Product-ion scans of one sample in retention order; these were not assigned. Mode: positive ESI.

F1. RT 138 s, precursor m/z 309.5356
163.0516 (7), 173.1311 (3), 177.0677 (4), 177.1023 (13), 187.1081 (5), 204.1347 (7), 205.0975 (100), 206.1004 (13), 222.7846 (5)

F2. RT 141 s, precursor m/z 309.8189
162.0780 (6), 163.0497 (8), 177.1017 (11), 178.1079 (19), 184.1063 (9), 205.0976 (100), 206.0984 (19), 241.1311 (8)

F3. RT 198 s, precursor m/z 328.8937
185.1013 (10), 211.1556 (14), 243.1324 (5), 253.1651 (100), 254.1694 (21), 270.1919 (42), 271.1954 (10), 274.2006 (7), 275.1717 (6), 284.1705 (7), 295.9528 (6), 311.1703 (8), 319.1749 (6)

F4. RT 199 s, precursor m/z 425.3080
185.1647 (13), 213.1232 (100), 213.1591 (4), 214.1271 (17), 263.1381 (7), 264.1235 (5), 320.3763 (3), 358.1684 (4)

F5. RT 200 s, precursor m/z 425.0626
185.1642 (6), 197.1636 (8), 213.1237 (100), 213.1555 (5), 214.1270 (17), 263.1395 (5), 320.1628 (6), 331.6627 (6), 332.1713 (5), 350.1765 (5), 407.7460 (6), 416.2292 (10), 420.8533 (5)

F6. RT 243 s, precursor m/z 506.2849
161.0927 (6), 171.1115 (12), 213.1232 (8), 219.1489 (90), 220.1517 (16), 239.1362 (6), 247.1444 (100), 248.1474 (23), 249.1516 (7), 260.1612 (18), 301.1911 (8), 310.1736 (6), 346.2102 (21), 347.2144 (11), 389.2564 (5), 434.2492 (6)

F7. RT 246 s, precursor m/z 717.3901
198.1244 (5), 226.1180 (37), 280.1292 (9), 340.1600 (19), 341.1463 (9), 358.1724 (5), 390.1725 (5), 391.1568 (11), 408.1879 (7), 460.2150 (4), 471.1819 (4), 488.2122 (15), 489.2164 (7), 505.2397 (100), 506.2398 (31), 507.2448 (5), 604.3056 (5), 717.3904 (5)

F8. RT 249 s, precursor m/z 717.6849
226.1181 (27), 227.1206 (5), 280.1288 (5), 340.1614 (10), 341.1476 (9), 358.1705 (4), 359.1765 (7), 390.1797 (7), 408.1859 (7), 460.2202 (6), 488.2102 (18), 489.2140 (4), 505.2386 (100), 506.2407 (24), 604.3087 (4)

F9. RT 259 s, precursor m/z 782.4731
226.1190 (13), 227.1752 (13), 261.1177 (9), 326.2435 (22), 327.2452 (5), 341.1402 (5), 358.1715 (100), 359.1737 (23), 360.1765 (5), 374.8753 (6), 405.7566 (14), 406.2548 (8), 425.3106 (9), 457.2392 (20), 459.2523 (5), 670.4124 (12), 746.3284 (5), 782.4752 (17)

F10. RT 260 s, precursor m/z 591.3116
185.1270 (6), 242.1132 (6), 245.1285 (5), 260.1237 (100), 261.1263 (14), 332.1958 (5), 407.1905 (27), 408.1922 (7), 591.3132 (5)

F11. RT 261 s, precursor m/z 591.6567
185.1289 (8), 242.1133 (5), 260.1236 (100), 261.1270 (12), 302.1497 (4), 332.1952 (6), 405.7573 (9), 406.2598 (3), 407.1906 (28), 408.1953 (6)

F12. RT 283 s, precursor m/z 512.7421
199.1809 (38), 200.1824 (8), 215.1376 (8), 216.1415 (8), 226.1518 (5), 227.1750 (89), 228.1773 (14), 230.1107 (5), 283.1431 (13), 284.1433 (8), 284.1939 (8), 286.1742 (6), 298.2118 (100), 299.2144 (20), 311.1388 (5), 369.2841 (20), 370.2884 (6), 397.2801 (11)

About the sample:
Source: Sorangium cellulosum
Instrument: maXis 4G
Preparation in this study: Culture extracts (pools of three biological replicates) and medium blank extracts; LC-MS on maXis 4G qTOF, auto-MS2 versus SPL-MS2 acquisition.
Strain: So ce38
Method: SPL-MS2
Extract: culture extract
Medium: H medium
Data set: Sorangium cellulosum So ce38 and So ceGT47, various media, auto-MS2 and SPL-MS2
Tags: myxobacteria, Sorangium cellulosum, SPL-MS2
Accession: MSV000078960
